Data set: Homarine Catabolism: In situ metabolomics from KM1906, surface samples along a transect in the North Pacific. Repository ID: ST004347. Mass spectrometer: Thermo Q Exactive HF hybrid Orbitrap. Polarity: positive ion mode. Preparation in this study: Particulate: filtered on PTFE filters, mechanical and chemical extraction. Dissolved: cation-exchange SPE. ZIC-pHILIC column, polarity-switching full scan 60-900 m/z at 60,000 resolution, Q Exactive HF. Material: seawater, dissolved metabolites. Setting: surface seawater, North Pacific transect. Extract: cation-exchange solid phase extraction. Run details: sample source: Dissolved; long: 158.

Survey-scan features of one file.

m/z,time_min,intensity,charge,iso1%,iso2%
108.081,11.75,1.5e4,-,-,-
353.906,11.76,3.4e4,-,-,-
193.095,11.76,2.2e4,-,-,-
140.037,11.76,1.5e4,-,-,-
60.058,11.78,4.7e4,-,-,-
360.150,11.78,2.7e4,-,-,-
369.135,11.78,2.1e4,-,-,-
128.107,11.78,2.0e4,-,-,-
220.925,11.78,2.0e4,-,-,-
456.883,11.78,1.9e4,-,-,-
140.126,11.78,1.7e4,-,-,-
268.250,11.80,3.3e4,-,-,-
93.074,11.80,1.6e4,-,-,-
275.143,11.80,1.6e4,-,-,-
186.062,11.80,1.5e4,-,-,-
115.051,11.80,1.5e4,-,-,-
120.003,11.81,2.6e4,-,-,-
352.909,11.81,2.0e4,-,-,-
150.014,11.81,1.8e4,-,-,-
390.964,11.81,1.7e4,-,-,-
288.290,11.81,1.6e4,-,-,-
230.175,11.81,1.5e4,-,-,-
360.852,11.83,1.9e4,-,-,-
191.111,11.83,1.6e4,-,-,-
360.324,11.83,1.5e4,-,-,-
277.098,11.84,2.5e4,-,-,-
381.298,11.84,1.9e4,-,-,-
366.373,11.84,1.7e4,-,-,-
128.082,11.84,1.5e4,-,-,-
294.972,11.86,5.4e4,-,-,-
315.921,11.86,4.8e4,-,-,-
279.903,11.86,3.9e4,-,-,-
402.884,11.86,2.8e4,-,-,-
475.894,11.86,2.3e4,-,-,-
201.033,11.86,2.0e4,-,-,-
354.939,11.86,1.9e4,-,-,-
366.109,11.86,1.9e4,-,-,-
101.060,11.86,1.7e4,-,-,-
171.959,11.86,1.6e4,-,-,-
107.061,11.86,1.5e4,-,-,-
184.920,11.86,1.5e4,-,-,-
106.050,11.87,4.5e4,-,-,-
416.847,11.87,4.0e4,1,29,-
278.995,11.87,3.5e4,-,-,-
300.977,11.87,3.4e4,-,-,-
198.149,11.87,1.9e4,-,-,-
398.913,11.87,1.8e4,-,-,-
163.033,11.87,1.8e4,-,-,-
477.869,11.87,1.6e4,-,-,-
200.968,11.87,1.5e4,-,-,-
275.928,11.89,5.4e4,-,-,-
338.870,11.89,3.9e4,-,-,-
238.986,11.89,2.3e4,-,-,-
321.914,11.89,1.9e4,-,-,-
227.265,11.89,1.8e4,-,-,-
375.938,11.89,1.7e4,-,-,-
128.144,11.89,1.6e4,-,-,-
188.128,11.89,1.6e4,-,-,-
333.056,11.89,1.6e4,-,-,-
319.930,11.89,1.6e4,-,-,-
130.050,11.90,1.6e4,-,-,-
106.053,11.90,1.5e4,-,-,-
476.891,11.90,1.5e4,-,-,-
357.880,11.92,2.6e4,-,-,-
299.943,11.92,2.5e4,-,-,-
380.859,11.92,2.5e4,-,-,-
239.128,11.92,2.0e4,-,-,-
84.045,11.92,1.8e4,-,-,-
436.343,11.92,1.8e4,-,-,-
353.266,11.92,1.6e4,-,-,-
379.862,11.92,1.5e4,-,-,-
156.150,11.92,1.5e4,-,-,-
124.041,11.93,3.1e4,-,-,-
253.946,11.93,1.7e4,-,-,-
179.010,11.95,1.7e4,-,-,-
148.061,11.98,5.3e4,-,-,-
101.079,11.98,1.5e4,-,-,-
172.097,12.00,1.5e4,-,-,-
125.038,12.01,4.1e4,-,-,-
259.951,12.01,1.7e4,-,-,-
151.097,12.01,1.6e4,-,-,-
304.937,12.01,1.5e4,-,-,-
216.096,12.03,4.4e4,-,-,-
106.972,12.03,2.5e4,-,-,-
212.033,12.03,2.2e4,-,-,-
318.896,12.03,2.0e4,-,-,-
169.122,12.03,1.8e4,-,-,-
378.904,12.03,1.6e4,-,-,-
318.939,12.06,2.2e4,-,-,-
304.900,12.08,1.7e4,-,-,-
157.029,12.09,3.4e4,-,-,-
107.086,12.09,1.8e4,-,-,-
129.957,12.09,1.8e4,-,-,-
321.166,12.09,1.7e4,-,-,-
436.342,12.09,1.5e4,-,-,-
60.058,12.11,3.9e4,-,-,-
285.119,12.11,2.0e4,-,-,-
473.898,12.11,1.9e4,-,-,-
360.181,12.11,1.6e4,-,-,-
274.910,12.12,3.0e4,-,-,-
